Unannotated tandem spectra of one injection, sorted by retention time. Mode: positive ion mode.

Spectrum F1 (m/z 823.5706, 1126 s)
No.	m/z	Abund
1	123.876	10
2	208.918	9
3	233.167	10
4	399.143	9
5	409.299	9
6	435.346	10
7	578.520	16
8	689.465	9
9	821.505	11
10	823.575	100

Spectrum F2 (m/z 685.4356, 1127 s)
No.	m/z	Abund
1	158.962	11
2	217.104	13
3	291.847	7
4	305.975	7
5	359.039	6
6	444.266	6
7	447.935	7
8	549.482	7
9	683.433	12
10	685.434	100

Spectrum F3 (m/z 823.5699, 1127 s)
No.	m/z	Abund
1	175.138	10
2	194.152	11
3	265.965	10
4	306.163	9
5	390.759	10
6	441.300	9
7	819.636	11
8	820.639	14
9	821.658	10
10	823.564	100

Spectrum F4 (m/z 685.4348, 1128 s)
No.	m/z	Abund
1	150.963	6
2	157.104	6
3	168.060	6
4	173.082	7
5	213.116	6
6	372.095	7
7	549.496	7
8	672.634	6
9	683.416	6
10	685.433	100

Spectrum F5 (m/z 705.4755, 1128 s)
No.	m/z	Abund
1	106.996	10
2	293.138	8
3	299.073	9
4	305.141	8
5	344.246	9
6	410.977	8
7	413.264	8
8	535.370	8
9	628.216	8
10	705.474	100

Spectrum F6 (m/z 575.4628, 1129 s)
No.	m/z	Abund
1	130.156	12
2	157.087	12
3	173.077	12
4	259.110	12
5	278.326	12
6	388.281	13
7	494.978	12
8	573.183	12
9	573.398	100
10	575.466	63

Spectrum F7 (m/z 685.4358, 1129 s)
No.	m/z	Abund
1	185.111	4
2	186.123	4
3	215.146	4
4	255.213	4
5	300.938	4
6	405.243	4
7	549.499	5
8	643.523	4
9	683.439	4
10	685.436	100

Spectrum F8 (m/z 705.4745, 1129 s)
No.	m/z	Abund
1	86.883	6
2	215.140	6
3	237.000	7
4	320.223	7
5	372.130	9
6	463.186	8
7	654.419	7
8	702.098	7
9	703.572	8
10	705.475	100

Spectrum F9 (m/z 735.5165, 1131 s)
No.	m/z	Abund
1	217.101	7
2	232.979	7
3	299.200	7
4	313.866	8
5	339.187	7
6	441.298	8
7	604.744	7
8	731.574	8
9	731.666	11
10	735.518	100

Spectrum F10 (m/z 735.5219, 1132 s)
No.	m/z	Abund
1	101.039	6
2	107.970	6
3	123.038	5
4	161.133	6
5	255.193	6
6	399.188	5
7	442.296	6
8	730.292	6
9	733.551	6
10	735.520	100

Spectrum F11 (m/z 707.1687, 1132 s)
No.	m/z	Abund
1	76.921	7
2	123.117	7
3	217.112	12
4	225.037	8
5	293.206	7
6	304.984	7
7	664.450	7
8	704.646	8
9	705.477	100
10	707.169	44

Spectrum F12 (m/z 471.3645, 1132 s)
No.	m/z	Abund
1	145.067	10
2	151.965	8
3	235.134	7
4	269.877	9
5	315.154	9
6	428.299	8
7	432.962	7
8	468.288	8
9	469.326	26
10	471.362	100

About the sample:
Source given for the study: Microbial and fungal isolates from lichen
Instrument: maXis
Study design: Microbial isolates (bacteria, fungi, cyanobacteria) were cultured from a Peltigera hymenina lichen on different agar media and extracted for LC-MS/MS. The data were co-networked with lichen scrape spectra to assign molecules to producer microbes.
Sample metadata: material: agar culture extract
Study: Lichen isolates
Accession: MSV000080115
